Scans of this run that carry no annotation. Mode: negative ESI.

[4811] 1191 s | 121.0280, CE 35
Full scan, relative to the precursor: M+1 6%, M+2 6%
65.9971 84
93.0332 49
94.0284 77
94.9916 558
121.0281 999

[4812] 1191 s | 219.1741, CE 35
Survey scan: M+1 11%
65.0130 11
65.9969 17
78.9574 14
106.0028 13
121.0027 8
124.9978 14
133.0146 5
133.0641 5
136.0135 20
136.9975 9
148.0136 8
148.9977 42
149.9818 16
157.9975 11
176.0081 20
200.9017 16
201.9876 40
219.1742 999

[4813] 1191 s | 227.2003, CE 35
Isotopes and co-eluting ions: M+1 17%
57.0331 12
73.0277 18
83.0485 9
83.9417 9
91.0291 9
97.0644 18
117.0078 27
128.9387 11
135.0289 11
156.0300 26
157.9980 14
165.0902 12
183.0293 22
183.1377 15
184.0251 26
200.0075 11
200.9918 20
227.2006 999

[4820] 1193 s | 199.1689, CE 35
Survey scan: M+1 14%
59.0121 8
73.0279 14
78.9574 28
87.0072 9
102.0078 13
111.0802 10
117.0079 9
126.0082 21
137.0953 27
154.0031 17
154.9580 65
155.1062 175
172.0137 14
173.0093 16
181.9982 117
199.1689 999

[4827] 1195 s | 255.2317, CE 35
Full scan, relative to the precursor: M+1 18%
236.9075 7
255.2318 999

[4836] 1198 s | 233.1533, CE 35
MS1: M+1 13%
70.0674 7
109.1228 8
136.0137 20
190.0146 23
214.8822 11
214.9232 53
233.1537 999

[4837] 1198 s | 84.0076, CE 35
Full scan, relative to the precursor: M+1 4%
55.9126 355
68.5595 283
71.6854 336
73.9658 298
75.7289 338
82.4645 359
84.0077 999

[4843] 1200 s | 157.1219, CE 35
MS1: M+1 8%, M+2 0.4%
83.0122 15
87.0438 7
90.9699 66
102.0082 56
113.0593 40
113.0956 10
129.0541 6
130.0030 14
157.1219 999

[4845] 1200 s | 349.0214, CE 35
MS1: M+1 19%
157.0146 56
165.0193 999
190.0147 98
206.0098 40
266.0211 66
293.0316 114
294.0153 233
321.0262 88
349.0205 277

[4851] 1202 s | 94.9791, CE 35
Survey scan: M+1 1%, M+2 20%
76.9685 999
94.9792 716

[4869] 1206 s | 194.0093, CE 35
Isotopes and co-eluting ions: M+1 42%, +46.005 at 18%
65.9971 120
75.0070 20
94.9917 24
102.0080 46
121.0024 14
123.0180 24
124.0024 53
124.0134 37
149.9927 54
151.0134 17
154.9582 72
166.0141 44
167.0081 24
176.9274 25
176.9408 27
194.0092 999

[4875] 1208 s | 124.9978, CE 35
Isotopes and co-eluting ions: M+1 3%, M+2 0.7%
58.0231 6
81.0081 9
97.0280 8
124.9978 999

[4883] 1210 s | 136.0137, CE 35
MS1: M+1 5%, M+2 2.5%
65.0131 219
65.9970 660
93.0080 117
109.0027 34
109.9405 176
136.0137 999

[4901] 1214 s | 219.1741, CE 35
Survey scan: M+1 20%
65.9968 21
77.0133 5
78.9575 23
94.9913 10
105.0074 6
106.0029 7
124.9977 10
136.0136 18
136.9973 9
148.0131 6
148.9974 32
149.9813 19
157.9981 8
165.1115 5
176.0087 20
200.9012 10
201.9881 30
219.1742 999

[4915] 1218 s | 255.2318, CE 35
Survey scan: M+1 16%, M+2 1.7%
87.0069 6
236.9069 7
255.2319 999

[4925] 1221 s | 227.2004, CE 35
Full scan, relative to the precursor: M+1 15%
57.0331 13
73.0279 20
83.0487 15
87.0071 15
97.0644 10
102.0090 8
117.0077 14
120.8901 9
128.9385 21
157.0130 9
165.1260 10
172.0135 12
183.1013 20
183.1375 16
201.0052 12
227.2007 999

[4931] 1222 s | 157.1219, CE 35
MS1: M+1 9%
78.9575 7
83.0122 14
87.0437 7
90.9699 60
102.0082 58
113.0591 32
130.0030 8
157.1219 999

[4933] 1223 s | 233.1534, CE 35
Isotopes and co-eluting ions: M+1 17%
50.0212 6
78.9655 10
136.0140 16
138.8689 7
160.1698 8
190.0140 15
206.0111 10
214.9251 37
233.1537 999

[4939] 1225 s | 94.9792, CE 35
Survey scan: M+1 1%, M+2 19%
76.9686 999
94.9792 718

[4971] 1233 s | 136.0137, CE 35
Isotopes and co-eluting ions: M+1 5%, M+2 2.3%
65.0131 254
65.9970 690
93.0079 108
109.0028 39
109.9405 196
136.0137 999

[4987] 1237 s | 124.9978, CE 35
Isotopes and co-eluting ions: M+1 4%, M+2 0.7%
71.0517 6
81.0078 16
81.0329 10
82.0648 8
124.9978 999

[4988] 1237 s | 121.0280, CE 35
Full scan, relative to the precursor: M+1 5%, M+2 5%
65.9970 71
93.0331 68
94.0284 71
94.9915 619
121.0281 999

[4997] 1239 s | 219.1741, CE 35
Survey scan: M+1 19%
65.9969 16
78.9576 19
94.9915 8
106.0033 11
124.9981 10
133.0647 6
136.0134 13
136.9967 5
148.0137 7
148.9979 40
149.9818 13
157.9982 14
176.0085 16
200.9015 16
201.9889 24
219.1743 999

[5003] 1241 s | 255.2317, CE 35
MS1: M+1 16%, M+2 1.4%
236.9075 7
255.2319 999

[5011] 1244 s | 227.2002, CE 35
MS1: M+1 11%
57.0330 11
73.0279 18
87.0070 19
97.0644 14
102.0080 9
111.0796 9
123.0799 9
128.9383 17
137.9398 10
157.9981 10
172.0135 10
183.0297 13
183.1007 12
183.1380 12
183.1738 11
184.0255 15
201.0040 21
227.2006 999

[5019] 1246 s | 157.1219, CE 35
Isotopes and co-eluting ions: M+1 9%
59.0123 6
78.9576 8
83.0123 10
90.9699 65
102.0082 55
113.0592 35
113.0956 11
130.0038 8
157.1220 999

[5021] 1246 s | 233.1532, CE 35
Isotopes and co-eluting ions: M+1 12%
56.0333 7
56.9140 6
83.0486 13
106.9570 8
136.0138 18
190.0143 20
214.8816 15
214.9250 41
226.0575 9
233.1537 999

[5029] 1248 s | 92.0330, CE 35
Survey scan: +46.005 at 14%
59.0123 47
60.0156 65
64.0051 35
65.0130 719
65.9971 281
74.9892 316
75.9888 243
75.9929 70
92.0329 999

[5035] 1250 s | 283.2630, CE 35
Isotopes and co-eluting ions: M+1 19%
74.0985 5
123.0792 6
166.0527 10
246.1928 5
283.2631 999

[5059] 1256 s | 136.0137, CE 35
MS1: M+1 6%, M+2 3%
65.0131 207
65.9971 644
93.0079 126
109.0028 35
109.9405 207
136.0137 999

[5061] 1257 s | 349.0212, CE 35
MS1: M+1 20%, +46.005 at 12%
157.0144 83
165.0194 999
190.0146 44
266.0220 93
293.0327 130
294.0163 214
312.8493 62
321.0278 119
349.0199 281

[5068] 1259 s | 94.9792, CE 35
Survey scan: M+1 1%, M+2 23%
76.9686 999
94.9792 794

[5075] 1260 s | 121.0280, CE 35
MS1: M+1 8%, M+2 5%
65.9971 70
93.0331 43
94.0284 70
94.9916 629
121.0281 999

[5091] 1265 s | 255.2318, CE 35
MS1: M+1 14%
236.9075 9
255.2319 999

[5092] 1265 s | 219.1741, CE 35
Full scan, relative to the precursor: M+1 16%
65.9969 19
78.9574 19
87.0072 5
112.9960 5
124.9976 7
125.9675 5
128.9289 6
132.8241 5
135.9437 8
136.0138 13
148.9974 23
149.9823 12
176.0092 16
200.9016 18
201.9879 31
219.1742 999

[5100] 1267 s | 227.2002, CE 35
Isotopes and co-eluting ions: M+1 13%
57.0331 14
71.0119 8
73.0278 21
87.0074 24
97.0643 13
121.0277 9
128.9384 17
183.1020 16
183.1376 19
184.0259 12
198.0177 14
200.0195 10
227.2007 999

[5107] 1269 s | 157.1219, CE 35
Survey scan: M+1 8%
73.0279 5
78.9574 8
83.0122 11
90.9698 73
102.0083 45
113.0593 34
113.0955 11
130.0032 5
157.1219 999

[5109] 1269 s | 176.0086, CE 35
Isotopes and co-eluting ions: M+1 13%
65.9970 119
77.0130 306
78.9576 999
90.0080 91
105.0076 61
121.0029 464
148.9979 342
149.9811 44
158.9239 257
176.0086 631

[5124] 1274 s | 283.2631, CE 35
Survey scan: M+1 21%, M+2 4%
134.9775 6
135.9440 5
166.0530 15
199.8105 5
239.2008 8
256.0363 7
283.2631 999

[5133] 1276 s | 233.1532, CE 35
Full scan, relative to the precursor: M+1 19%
57.9038 7
190.0141 9
214.9221 41
233.1537 999

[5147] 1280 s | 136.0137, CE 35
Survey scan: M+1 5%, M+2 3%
65.0130 214
65.9970 644
93.0079 127
109.0026 34
109.9404 174
136.0137 999

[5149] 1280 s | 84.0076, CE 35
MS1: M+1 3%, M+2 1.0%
56.0106 311
84.0074 999

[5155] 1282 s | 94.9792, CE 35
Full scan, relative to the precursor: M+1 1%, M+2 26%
76.9686 999
94.9792 817

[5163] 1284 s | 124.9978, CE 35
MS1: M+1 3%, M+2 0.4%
67.9740 6
81.0333 6
81.0440 7
97.0278 15
124.9978 999

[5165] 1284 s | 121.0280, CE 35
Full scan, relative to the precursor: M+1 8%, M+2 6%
65.9970 54
93.0331 57
94.0284 70
94.9916 663
121.0281 999

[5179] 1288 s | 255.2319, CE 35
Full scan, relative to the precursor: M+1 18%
236.9055 9
255.2319 999

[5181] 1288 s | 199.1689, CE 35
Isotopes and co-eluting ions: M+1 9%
71.0487 8
71.9655 7
73.0278 19
78.9576 53
83.0485 8
87.0070 13
97.0646 7
111.0798 7
126.0083 12
137.0953 16
154.0032 17
154.9582 68
155.1062 168
155.1418 8
156.1099 7
181.9983 72
183.0002 10
199.1689 999

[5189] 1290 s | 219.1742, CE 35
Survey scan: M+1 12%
65.9969 14
78.9575 18
106.0031 13
124.9982 11
133.9659 6
136.0137 10
148.9981 29
149.9816 8
176.0088 14
200.9017 15
201.9880 23
219.1743 999

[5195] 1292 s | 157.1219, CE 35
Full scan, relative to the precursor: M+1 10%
59.0124 6
74.9921 6
78.9575 5
83.0121 13
90.9699 71
102.0082 39
113.0593 34
113.0955 15
130.0035 9
139.0746 7
157.1220 999

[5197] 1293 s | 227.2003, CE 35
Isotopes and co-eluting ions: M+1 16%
73.0280 20
83.0485 12
87.0069 17
97.0639 13
102.0081 11
118.0032 10
125.0590 10
128.9384 13
139.1117 12
156.0309 12
183.0298 11
183.1005 11
183.1378 28
184.0257 12
201.0049 16
214.2172 9
227.2006 999

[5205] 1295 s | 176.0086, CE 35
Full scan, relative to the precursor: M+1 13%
65.9970 74
77.0130 259
78.9576 999
90.0082 74
105.0078 56
121.0029 423
133.0025 50
148.9976 190
149.9820 49
158.9241 253
176.0088 530

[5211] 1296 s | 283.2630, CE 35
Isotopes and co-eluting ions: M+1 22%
135.9441 6
166.0528 7
239.1994 6
283.2632 999

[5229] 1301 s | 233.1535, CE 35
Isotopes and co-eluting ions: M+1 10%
65.9296 7
96.9680 9
136.0129 9
190.0146 11
214.8808 11
214.9223 51
217.7891 8
233.1537 999

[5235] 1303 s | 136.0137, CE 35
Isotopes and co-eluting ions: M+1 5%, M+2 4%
65.0131 248
65.9970 660
93.0079 118
109.0029 39
109.9405 180
136.0137 999

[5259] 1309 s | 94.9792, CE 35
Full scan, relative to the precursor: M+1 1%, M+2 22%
76.9685 999
94.9792 784

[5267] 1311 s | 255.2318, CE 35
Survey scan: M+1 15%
236.9062 11
255.2319 999

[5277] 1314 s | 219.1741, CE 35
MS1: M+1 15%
65.9970 17
78.9575 17
94.9916 9
106.0028 9
124.9976 9
133.9651 7
136.0137 9
148.9977 24
149.9823 9
157.9990 8
176.0087 8
200.9017 18
201.9883 27
219.1743 999

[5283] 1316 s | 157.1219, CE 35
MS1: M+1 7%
78.9573 6
83.0122 15
87.0434 6
90.9699 72
102.0084 31
113.0594 32
130.0032 8
139.0754 8
157.1220 999

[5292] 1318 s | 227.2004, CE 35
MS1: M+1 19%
59.0123 12
65.9226 7
73.0278 24
83.0487 10
87.0069 11
93.0331 10
121.0279 10
128.9390 11
129.0552 9
157.9981 11
172.0138 10
201.0048 11
208.9324 10
227.2007 999

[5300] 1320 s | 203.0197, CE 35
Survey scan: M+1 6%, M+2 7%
65.9969 51
77.0130 260
89.0130 79
105.0078 113
121.0029 285
132.0191 87
133.0029 335
148.9979 225
160.0140 92
176.0087 999
203.0196 41

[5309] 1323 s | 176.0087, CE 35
65.9969 61
77.0130 227
78.9576 999
90.0082 68
105.0077 53
121.0030 301
148.9977 169
158.9240 250
176.0086 476

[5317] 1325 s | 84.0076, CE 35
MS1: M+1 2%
52.1805 306
57.7008 349
58.6645 379
65.7685 275
80.6830 347
84.0076 999

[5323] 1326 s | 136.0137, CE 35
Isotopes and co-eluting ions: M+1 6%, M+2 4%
65.0130 228
65.9970 655
93.0080 139
109.0029 43
109.9405 204
136.0137 999

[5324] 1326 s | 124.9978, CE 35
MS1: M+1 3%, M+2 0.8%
65.9969 5
69.0330 7
81.0079 12
92.0287 6
97.0281 7
100.8526 6
124.9978 999

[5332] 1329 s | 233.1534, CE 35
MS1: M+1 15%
94.9260 10
136.0132 9
158.0014 9
158.7996 9
171.7987 9
190.0162 10
214.8810 14
214.9233 58
233.1537 999

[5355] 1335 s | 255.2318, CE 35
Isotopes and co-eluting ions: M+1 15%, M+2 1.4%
236.9075 8
255.2319 999

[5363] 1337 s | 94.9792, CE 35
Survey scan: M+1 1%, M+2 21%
76.9686 999
94.9792 795

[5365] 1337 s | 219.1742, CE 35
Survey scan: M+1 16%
65.9970 11
78.9574 19
94.9914 9
106.0032 10
136.0135 9
148.0139 7
148.9976 27
176.0088 10
200.9025 14
201.9880 15
219.1742 999

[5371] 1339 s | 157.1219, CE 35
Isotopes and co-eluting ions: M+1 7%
74.9921 8
78.9572 7
83.0123 11
90.9699 70
102.0084 24
113.0593 37
113.0955 10
130.0030 7
130.0396 6
139.0748 5
157.1220 999

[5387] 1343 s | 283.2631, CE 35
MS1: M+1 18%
111.9432 6
131.9147 5
135.0090 6
166.0532 8
239.2010 9
265.1754 6
283.2632 999

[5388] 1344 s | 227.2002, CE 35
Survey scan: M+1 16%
59.0126 9
73.0279 20
87.0075 10
97.0639 16
114.0080 9
140.0089 11
165.0915 11
168.9948 9
183.1011 14
183.1376 17
190.2243 9
227.2006 999

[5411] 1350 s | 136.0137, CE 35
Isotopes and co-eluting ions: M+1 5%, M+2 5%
65.0131 219
65.9971 618
93.0080 120
109.0029 29
109.9405 178
136.0137 999

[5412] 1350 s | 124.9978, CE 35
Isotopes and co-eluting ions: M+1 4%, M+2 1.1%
67.0285 12
69.0332 9
81.0078 18
97.0275 7
124.9978 999

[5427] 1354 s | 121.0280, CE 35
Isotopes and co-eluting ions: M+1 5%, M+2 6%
65.9972 48
93.0332 57
94.0284 72
94.9916 711
121.0281 999

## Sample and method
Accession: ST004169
